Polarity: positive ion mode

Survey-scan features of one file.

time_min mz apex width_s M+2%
16.27 485.340 2.1e1 3 -
16.28 595.597 4.1e1 12 -
16.28 579.559 4.1e1 10 -
16.28 558.496 2.4e1 6 -
16.28 535.488 2.1e1 5 -
16.28 484.486 1.9e1 9 -
16.29 572.525 3.0e1 4 -
16.29 103.955 2.1e1 9 -
16.29 399.304 2.0e1 8 -
16.29 550.537 5.0e1 5 -
16.29 609.604 4.1e1 5 -
16.29 663.643 3.4e1 9 -
16.29 637.641 2.8e1 5 -
16.29 589.541 2.5e1 3 -
16.29 654.583 1.8e1 5 -
16.29 697.639 1.6e1 5 -
16.30 577.545 3.5e1 3 -
16.30 611.638 2.8e1 9 -
16.30 471.330 2.4e1 6 -
16.30 217.105 1.6e1 5 -
16.31 610.625 4.7e1 5 -
16.31 603.563 3.6e1 17 -
16.31 413.264 3.4e1 4 -
16.31 612.638 2.9e1 4 -
16.31 569.581 2.6e1 5 -
16.31 673.634 2.5e1 12 -
16.31 559.490 1.8e1 4 -
16.32 548.520 3.8e1 7 -
16.32 546.502 2.8e1 5 -
16.32 383.270 2.6e1 6 -
16.32 584.601 2.6e1 6 -
16.32 575.540 2.4e1 4 -
16.32 105.960 1.2e1 8 -
16.33 674.650 4.6e1 11 -
16.33 561.509 3.0e1 10 -
16.33 514.536 2.2e1 6 -
16.33 698.640 2.1e1 3 -
16.33 541.546 2.0e1 16 -
16.33 136.024 1.4e1 14 -
16.33 157.083 1.2e1 4 -
16.34 652.656 4.7e1 3 -
16.34 581.571 3.7e1 9 -
16.34 702.681 3.4e1 9 -
16.34 645.607 3.2e1 8 -
16.34 718.697 2.5e1 7 -
16.34 625.641 2.4e1 4 -
16.34 182.965 1.5e1 5 -
16.34 454.438 1.0e1 5 -
16.35 660.636 4.9e1 14 -
16.35 591.560 4.0e1 6 -
16.35 496.482 2.1e1 5 -
16.35 597.509 1.9e1 4 -
16.35 170.095 1.8e1 9 -
16.35 304.975 1.7e1 7 -
16.35 734.753 1.5e1 4 -
16.35 588.547 5.2e1 25 -
16.35 567.563 3.4e1 5 -
16.35 583.595 2.8e1 5 -
16.35 600.557 2.6e1 4 -
16.35 717.682 2.1e1 4 -
16.35 509.484 1.6e1 8 -
16.35 544.493 1.3e1 5 -
16.36 602.562 5.1e1 19 -
16.36 576.540 4.8e1 4 -
16.36 146.983 3.3e1 3 -
16.36 689.666 2.3e1 10 -
16.36 141.985 2.0e1 10 -
16.36 599.522 2.0e1 10 -
16.36 486.496 1.3e1 9 -
16.37 607.588 4.6e1 11 -
16.37 595.587 4.4e1 6 -
16.37 229.144 3.7e1 9 -
16.37 587.530 3.3e1 7 -
16.37 597.619 3.1e1 8 -
16.37 666.669 2.8e1 4 -
16.37 700.666 2.6e1 7 -
16.37 547.498 2.4e1 5 -
16.37 691.683 2.1e1 6 -
16.37 173.082 1.3e1 4 -
16.37 492.442 1.3e1 7 -
16.37 743.702 1.1e1 3 -
16.38 562.528 5.4e1 34 -
16.38 524.511 4.7e1 16 -
16.38 539.530 2.7e1 6 -
16.38 304.970 2.1e1 8 -
16.38 932.638 1.9e1 3 -
16.38 545.481 1.6e1 4 -
16.39 581.581 4.1e1 9 -
16.39 635.630 3.4e1 8 -
16.39 184.986 3.4e1 12 -
16.39 510.504 3.3e1 3 -
16.39 563.535 3.3e1 5 -
16.39 670.618 3.2e1 9 -
16.39 649.641 3.2e1 7 -
16.39 527.534 1.9e1 15 -
16.39 149.024 1.1e1 7 -
16.40 624.627 5.1e1 6 -
16.40 616.579 4.8e1 22 -
16.40 413.274 3.8e1 8 -
16.40 659.613 3.0e1 5 -
16.40 512.519 2.7e1 7 -
16.40 515.368 2.2e1 3 -
16.40 528.546 2.2e1 4 -
16.40 573.510 2.1e1 8 -
16.40 182.960 1.4e1 5 -
16.40 567.558 3.2e1 4 -
16.40 534.497 3.1e1 9 -
16.40 704.697 2.9e1 6 -
16.40 656.606 2.8e1 3 -
16.40 782.567 2.1e1 9 -
16.40 698.658 2.0e1 4 -
16.40 450.376 1.8e1 5 -
16.40 457.307 1.7e1 3 -
16.40 927.232 1.3e1 10 -
16.40 627.667 1.0e1 4 -
16.41 605.575 5.3e1 9 -
16.41 628.575 4.1e1 17 -
16.41 569.573 3.4e1 8 -
16.41 464.397 1.2e1 6 -
16.41 197.976 1.2e1 3 -
16.42 586.536 2.6e1 8 -
16.43 538.534 4.8e1 5 -
16.43 600.551 3.3e1 6 -
16.43 615.561 2.9e1 8 -
16.43 498.506 2.3e1 7 -
16.43 170.100 1.8e1 8 -
16.43 732.739 1.7e1 5 -
16.44 688.668 3.8e1 15 -
16.44 672.640 3.6e1 8 -
16.44 548.516 3.6e1 12 -
16.44 661.629 3.1e1 12 -
16.44 631.586 3.0e1 6 -
16.44 663.456 1.2e1 4 -
16.45 642.587 4.1e1 4 -
16.45 549.506 3.1e1 8 -
16.45 537.523 2.3e1 5 -
16.46 578.566 5.2e1 3 -
16.46 563.528 3.3e1 7 -
16.46 427.294 3.2e1 4 -
16.46 498.498 2.4e1 5 -
16.46 569.462 1.9e1 5 -
16.46 355.283 1.8e1 8 -
16.46 701.658 1.6e1 5 -
16.46 124.088 1.5e1 12 -
16.46 185.116 1.1e1 9 -
16.46 530.462 1.1e1 3 -
16.46 265.965 5.4e1 6 -
16.46 508.480 3.5e1 9 -
16.46 139.989 2.7e1 4 -
16.46 184.990 2.1e1 6 -
16.46 102.092 1.8e1 5 -
16.46 493.336 1.1e1 5 -
16.47 609.609 5.3e1 22 -
16.47 229.139 3.9e1 5 -
16.47 633.600 3.6e1 5 -
16.47 589.542 2.9e1 4 -
16.47 706.688 2.8e1 5 -
16.47 716.695 2.4e1 7 -
16.47 627.545 1.8e1 4 -
16.48 672.633 3.5e1 9 -
16.48 494.473 1.7e1 4 -
16.49 619.588 4.3e1 11 -
16.49 623.624 3.8e1 6 -
16.49 535.495 2.3e1 5 -
16.49 217.101 2.3e1 3 -
16.49 547.496 2.1e1 4 -
16.49 572.513 2.0e1 7 -
16.49 401.930 1.5e1 6 -
16.50 581.569 3.8e1 4 -
16.50 621.440 3.4e1 7 -
16.50 430.911 2.3e1 10 -
16.50 507.473 2.0e1 5 -
16.50 141.982 1.4e1 4 -
16.51 538.527 5.7e1 8 -
16.51 644.599 5.2e1 10 -
16.51 574.530 3.8e1 8 -
16.51 586.528 3.1e1 5 -
16.51 523.500 1.8e1 4 -
16.51 533.485 1.7e1 10 -
16.51 796.740 1.2e1 6 -
16.51 630.593 5.4e1 23 -
16.51 1199.756 4.6e1 4 -
16.51 273.164 4.5e1 4 -
16.51 637.638 3.5e1 9 -
16.51 675.650 2.7e1 4 -
16.51 427.306 2.6e1 4 -
16.51 684.645 2.4e1 7 -
16.51 512.514 2.3e1 7 -
16.51 304.968 2.2e1 5 -
16.51 717.686 2.1e1 9 -
16.51 1194.819 1.3e1 4 -
16.51 722.754 1.1e1 4 -
16.52 650.646 5.6e1 12 -
16.52 593.579 5.4e1 21 -
16.52 565.548 3.5e1 8 -
16.52 692.701 3.4e1 5 -
16.52 570.592 3.2e1 8 -
16.52 714.661 3.1e1 5 -
16.52 510.497 3.0e1 6 -
16.52 1199.777 2.9e1 8 -
16.52 573.502 2.4e1 9 -
16.52 546.500 2.3e1 4 -
16.52 706.709 2.2e1 5 -
16.52 443.336 2.1e1 5 -
16.52 539.540 2.0e1 4 -
16.52 186.146 2.0e1 7 -
16.52 653.677 1.8e1 8 -
16.53 567.566 3.9e1 8 -
16.53 617.571 3.7e1 4 -
16.53 556.573 3.2e1 8 -
16.53 528.536 1.8e1 4 -
16.53 136.019 1.2e1 5 -
16.53 422.355 1.1e1 5 -
16.54 662.650 5.5e1 9 -
16.54 624.641 5.1e1 9 -
16.54 635.620 5.0e1 13 -
16.54 574.537 3.4e1 4 -
16.54 686.635 3.4e1 4 -
16.54 585.506 2.2e1 8 -
16.54 419.314 1.9e1 10 -
16.54 450.387 1.1e1 4 -
16.55 144.981 5.6e1 5 -
16.55 646.615 5.3e1 4 -
16.55 690.665 4.5e1 6 -
16.55 640.590 3.7e1 4 -
16.55 560.513 2.7e1 5 -
16.56 582.589 5.8e1 6 -
16.56 660.636 5.1e1 28 -
16.56 579.554 4.3e1 5 -
16.56 591.553 4.0e1 6 -
16.56 553.542 3.2e1 6 -
16.56 399.309 3.2e1 10 -
16.56 601.536 3.0e1 6 -
16.56 102.128 2.9e1 17 -
16.56 677.677 2.6e1 5 -
16.56 612.642 2.3e1 11 -
16.56 494.461 1.9e1 5 -
16.56 170.094 1.6e1 6 -
16.57 226.951 5.8e1 4 -
16.57 652.673 3.4e1 4 -
16.57 139.987 1.9e1 5 -
16.57 257.133 1.1e1 4 -
16.57 197.971 1.1e1 3 -
16.57 157.089 1.1e1 5 -
16.57 609.600 4.6e1 8 -
16.57 605.566 4.1e1 8 -
16.57 657.595 3.0e1 5 -
16.57 518.476 1.8e1 14 -
16.57 236.987 1.3e1 5 -
16.58 215.129 3.6e1 3 -
16.58 586.537 2.9e1 5 -
16.58 532.485 2.3e1 14 -
16.58 541.554 1.7e1 5 -
16.58 393.305 1.6e1 5 -
16.58 217.101 1.6e1 6 -
16.58 559.501 1.6e1 4 -
16.58 821.554 1.5e1 7 -
16.58 485.354 1.4e1 4 -
16.58 414.264 1.3e1 5 -
16.58 497.477 1.1e1 5 -
16.59 638.657 4.4e1 5 -
16.59 567.558 3.1e1 5 -
16.59 587.520 2.6e1 4 -
16.59 427.298 2.1e1 6 -
16.59 712.660 1.8e1 3 -
16.59 406.336 1.5e1 6 -
16.59 731.723 1.3e1 5 -
16.60 540.544 5.3e1 20 -
16.60 630.581 4.4e1 6 -
16.60 688.665 4.0e1 8 -
16.60 652.662 3.9e1 8 -
16.60 520.482 2.9e1 19 -
16.60 583.591 2.8e1 4 -
16.60 430.920 2.3e1 8 -
16.60 186.153 1.6e1 4 -
16.61 552.543 5.7e1 2 -
16.61 538.533 5.2e1 7 -
16.61 631.593 3.3e1 5 -
16.61 229.138 3.2e1 4 -
16.61 702.686 2.9e1 4 -
16.61 671.610 2.3e1 10 -
16.61 527.530 2.1e1 12 -
16.61 391.285 2.0e1 4 -
16.61 509.489 1.9e1 3 -
16.61 487.367 1.8e1 8 -
16.61 559.370 1.7e1 4 -
16.61 105.957 1.1e1 6 -
16.61 385.287 1.0e1 5 -
16.62 937.585 4.8e1 5 -
16.62 413.269 4.3e1 7 -
16.62 603.552 4.3e1 11 -
16.62 510.502 2.6e1 4 -
16.62 338.338 2.5e1 8 -
16.62 555.550 2.2e1 5 -
16.62 730.720 2.2e1 5 -
16.62 112.085 1.9e1 13 -
16.62 667.689 1.7e1 4 -
16.62 557.477 1.5e1 4 -
16.62 709.644 1.3e1 8 -
16.62 602.555 4.9e1 8 -
16.62 610.182 3.7e1 3 -
16.62 613.542 3.4e1 4 -
16.62 615.546 3.0e1 2 -
16.62 565.554 3.0e1 5 -
16.62 561.510 2.7e1 7 -
16.62 545.471 1.7e1 9 -
16.62 103.957 1.6e1 26 -
16.63 664.656 5.4e1 6 -
16.63 595.597 4.6e1 21 -
16.63 678.669 3.9e1 8 -
16.63 508.480 3.0e1 7 -
16.63 575.532 2.7e1 12 -
16.63 102.087 2.5e1 5 -
16.63 714.674 2.5e1 4 -
16.63 613.649 1.3e1 4 -
16.63 543.454 1.2e1 6 -
16.64 690.674 4.1e1 5 -
16.64 704.678 3.1e1 4 -
16.64 443.322 2.5e1 5 -
16.64 700.668 2.5e1 3 -
16.64 938.572 2.2e1 9 -
16.64 480.454 2.1e1 4 -
16.64 401.930 1.6e1 5 -
16.64 673.880 1.2e1 6 -
16.65 636.638 5.4e1 3 -
16.65 642.586 3.9e1 3 -
16.65 229.135 2.5e1 5 -
16.65 512.515 2.3e1 5 -
16.65 571.497 2.1e1 4 -
16.65 572.519 1.8e1 4 -
16.65 492.450 1.3e1 4 -
16.65 598.469 1.1e1 4 -
16.66 605.576 4.1e1 9 -
16.66 609.610 3.8e1 4 -
16.66 563.529 3.0e1 11 -
16.66 586.522 2.9e1 7 -
16.66 494.464 1.9e1 5 -
16.66 184.988 1.5e1 4 -
16.67 362.928 2.4e1 9 -
16.67 638.212 2.4e1 5 -
16.67 599.512 2.4e1 4 -
16.67 612.546 2.3e1 8 -
16.67 555.570 1.9e1 3 -
16.67 170.098 1.5e1 10 -
16.67 626.206 1.4e1 5 -
16.67 139.991 1.0e1 6 -
16.68 564.542 5.6e1 13 -
16.68 574.537 3.9e1 5 -
16.68 621.445 2.9e1 5 -
16.68 469.921 2.8e1 7 -
16.68 696.654 2.7e1 5 -
16.68 535.489 2.4e1 5 -
16.68 523.501 2.0e1 8 -
16.68 638.648 4.7e1 4 -
16.68 612.182 4.5e1 10 -
16.68 591.552 3.9e1 4 -
16.68 443.338 3.4e1 3 -
16.68 510.505 2.8e1 11 -
16.68 506.462 2.3e1 12 -
16.68 557.573 1.3e1 3 -
16.68 157.081 1.2e1 7 -
16.69 702.673 3.8e1 6 -
16.70 167.035 3.1e1 3 -
16.70 637.647 3.0e1 3 -
16.70 527.541 2.1e1 3 -
16.70 326.873 1.7e1 9 -
16.71 616.570 5.0e1 4 -
16.71 536.517 4.1e1 5 -
16.71 540.545 3.6e1 5 -
16.71 551.532 3.1e1 5 -
16.71 682.627 3.1e1 5 -
16.71 569.573 2.5e1 10 -
16.71 355.286 2.1e1 8 -
16.71 626.200 2.1e1 4 -
16.71 422.334 1.6e1 4 -
16.72 609.596 4.6e1 4 -
16.72 672.643 4.4e1 11 -
16.72 371.318 3.5e1 3 -
16.72 627.564 2.9e1 3 -
16.72 617.586 2.9e1 5 -
16.72 539.534 2.6e1 4 -
16.72 419.310 1.5e1 4 -
16.72 494.472 1.4e1 4 -
16.72 617.153 1.3e1 5 -
16.73 678.684 4.3e1 8 -
16.73 706.699 4.0e1 6 -
16.73 615.144 2.7e1 8 -
16.73 547.494 1.8e1 3 -
16.73 197.971 1.3e1 3 -
16.73 766.717 1.1e1 5 -
16.73 524.508 4.2e1 4 -
16.73 645.601 4.1e1 22 -
16.73 638.211 2.9e1 3 -
16.73 700.655 2.7e1 6 -
16.73 659.618 2.5e1 4 -
16.73 572.506 1.8e1 6 -
16.73 571.488 1.6e1 5 -
16.73 124.090 1.3e1 7 -
16.74 511.497 1.4e1 8 -
16.74 365.885 1.4e1 6 -
